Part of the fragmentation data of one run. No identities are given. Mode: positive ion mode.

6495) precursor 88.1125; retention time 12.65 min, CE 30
strong (>30%): 70.066
medium (5-30%): 72.999
weak (<5%): 56.050 60.082 71.069 72.045 69.071 68.050

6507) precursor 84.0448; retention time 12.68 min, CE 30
strong (>30%): 84.045
medium (5-30%): 55.055 56.050
weak (<5%): 71.094 71.952 65.889 53.039 64.018 68.025 62.054

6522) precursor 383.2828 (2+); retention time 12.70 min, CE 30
strong (>30%): 322.748 266.684 140.144 57.071 58.066
medium (5-30%): 323.250 123.117 267.188 233.661 505.355

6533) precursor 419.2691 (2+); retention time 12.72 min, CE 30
strong (>30%): 83.050 158.117
medium (5-30%): 116.071 71.086 416.264 127.076 59.050 89.060 149.023 98.097

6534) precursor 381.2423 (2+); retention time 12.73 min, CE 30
strong (>30%): 83.050 158.117
medium (5-30%): 116.108 98.097 127.076 72.082
weak (<5%): 159.122 84.053 115.075 71.086

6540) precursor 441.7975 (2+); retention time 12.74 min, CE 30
strong (>30%): 158.117 83.050
medium (5-30%): 116.108 72.082 140.144 98.097 113.060 372.232 159.121 398.254

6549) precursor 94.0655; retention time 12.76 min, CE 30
strong (>30%): 94.066
medium (5-30%): 53.039
weak (<5%): 67.055 61.029 91.054 58.960

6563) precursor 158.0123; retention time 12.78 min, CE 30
strong (>30%): 102.091
medium (5-30%): 57.071 84.960

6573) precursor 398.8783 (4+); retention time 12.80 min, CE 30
strong (>30%): 140.143
medium (5-30%): 601.551 1062.955 602.057 950.833 141.146 1063.978 545.493 657.627 1176.108

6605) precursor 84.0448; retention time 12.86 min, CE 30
strong (>30%): 84.045
medium (5-30%): 55.055 56.050
weak (<5%): 71.952 68.064

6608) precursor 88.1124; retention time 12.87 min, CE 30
strong (>30%): 70.066
medium (5-30%): 72.999
weak (<5%): 60.081 56.050 69.071 72.045 71.069 53.003 68.050

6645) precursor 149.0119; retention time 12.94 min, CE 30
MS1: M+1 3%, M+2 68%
strong (>30%): 84.960
medium (5-30%): 69.988 121.028 93.070

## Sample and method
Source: Homo sapiens
Acquired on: Agilent 6545 QTOF
Preparation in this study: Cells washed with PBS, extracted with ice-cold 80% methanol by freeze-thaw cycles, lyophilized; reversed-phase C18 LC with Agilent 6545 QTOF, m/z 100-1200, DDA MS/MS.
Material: breast cancer cells
Strain: MDA-MB-231
Genotype: KDM2B knockdown (shKDM2B)
Extract: 80% methanol
Sample: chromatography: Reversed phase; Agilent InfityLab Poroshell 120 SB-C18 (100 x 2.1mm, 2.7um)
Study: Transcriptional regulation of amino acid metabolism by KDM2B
